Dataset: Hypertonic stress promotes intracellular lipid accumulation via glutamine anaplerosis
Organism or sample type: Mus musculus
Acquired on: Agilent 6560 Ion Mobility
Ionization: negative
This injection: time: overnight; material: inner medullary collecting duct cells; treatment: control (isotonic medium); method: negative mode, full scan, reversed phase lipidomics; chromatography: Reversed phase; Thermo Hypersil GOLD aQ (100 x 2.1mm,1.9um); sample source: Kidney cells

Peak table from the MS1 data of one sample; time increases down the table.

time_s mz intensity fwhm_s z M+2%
508 495.4411 1.4e4 12 1 -
509 286.9986 1.3e4 55 - -
509 251.0005 9.1e3 8 - -
510 254.9923 1.0e4 5 - -
511 218.9879 8.2e3 55 - -
512 244.9959 9.5e3 42 - -
513 244.9986 9.1e3 9 - -
515 353.0051 8.7e3 6 - -
516 808.5340 8.8e3 18 1 -
519 289.0071 1.1e4 180 - -
521 242.9911 1.1e4 25 - -
521 411.0134 9.1e3 21 - -
521 219.0042 9.0e3 55 - -
522 313.0063 1.1e4 55 - -
522 337.0049 8.1e3 7 - -
523 331.0031 1.0e4 22 - -
523 305.0070 9.7e3 81 - -
523 337.0081 9.4e3 12 - -
523 335.0043 9.3e3 21 - -
523 231.0036 8.6e3 13 - -
524 347.0081 9.0e3 69 - -
524 282.9990 7.7e3 8 - -
525 401.0129 1.1e4 12 - -
525 242.9877 9.6e3 7 - -
525 593.4055 9.1e3 10 - -
526 158.9766 9.6e3 25 - -
527 834.5491 1.2e4 29 - -
527 231.0007 8.4e3 7 - -
527 292.9961 7.9e3 8 - -
528 1269.7643 1.7e4 7 1 -
528 173.0453 1.2e4 14 - -
528 317.0057 1.1e4 11 - -
528 395.2438 1.0e4 5 - -
528 443.0163 9.1e3 190 - -
529 489.2722 9.3e3 21 - -
529 139.0066 8.7e3 8 - -
529 431.2279 8.2e3 26 - -
529 303.0012 8.1e3 27 - -
529 357.1896 8.0e3 34 - -
529 445.2430 7.5e3 9 - -
530 165.0186 1.5e4 9 - -
530 185.0277 1.3e4 13 - -
530 591.0289 1.0e4 219 - -
530 523.4716 9.0e3 20 - -
530 459.2272 8.5e3 17 - -
530 387.2014 8.4e3 18 - -
530 635.0360 8.1e3 10 - -
531 595.0268 1.1e4 246 - -
531 297.0007 9.5e3 58 - -
531 947.0585 7.5e3 318 - -
532 505.3314 8.3e3 5 - -
532 553.4809 8.1e3 32 - -
533 331.0080 8.8e3 10 - -
534 369.0077 1.1e4 21 - -
535 247.0002 1.2e4 331 - -
535 254.9957 1.0e4 25 - -
535 336.9991 9.5e3 7 - -
536 401.0095 1.3e4 9 - -
538 264.9910 1.2e4 64 - -
538 286.9999 1.1e4 24 - -
538 485.0170 1.0e4 229 - -
538 265.0090 8.8e3 28 - -
538 272.9963 8.2e3 6 - -
538 273.0150 8.1e3 6 - -
538 219.0021 8.0e3 11 - -
539 263.0024 8.9e3 54 - -
540 419.0134 1.0e4 68 - -
540 449.0194 9.4e3 12 - -
543 411.0132 1.0e4 82 - -
543 251.0027 8.0e3 15 - -
544 242.9911 1.2e4 14 - -
544 273.0097 1.1e4 9 - -
544 285.0005 1.1e4 74 - -
544 298.9942 1.1e4 6 - -
544 244.9974 9.8e3 37 - -
544 266.9994 9.4e3 56 - -
544 485.0138 8.5e3 5 - -
544 299.0131 8.3e3 6 - -
545 465.4308 1.9e4 13 1 -
545 433.0138 1.3e4 177 - -
545 209.0032 1.1e4 263 - -
545 324.9981 1.0e4 10 - -
545 303.0021 9.1e3 9 - -
545 292.9984 8.8e3 28 - -
545 271.0004 8.0e3 13 - -
546 176.9978 1.2e4 253 - -
546 267.0068 7.7e3 11 - -
547 477.0229 9.7e3 11 - -
547 266.9872 8.3e3 11 - -
548 401.0066 1.2e4 11 - -
548 262.9932 8.4e3 7 - -
549 461.0148 9.3e3 8 - -
550 624.4241 2.0e4 9 1 -
555 276.9918 1.2e4 10 - -
555 369.3006 1.1e4 10 - -
555 273.0121 1.1e4 12 - -
555 677.4330 1.1e4 9 1 -
557 254.9874 9.8e3 13 - -
557 296.9966 9.4e3 14 - -
558 453.0170 1.0e4 20 - -
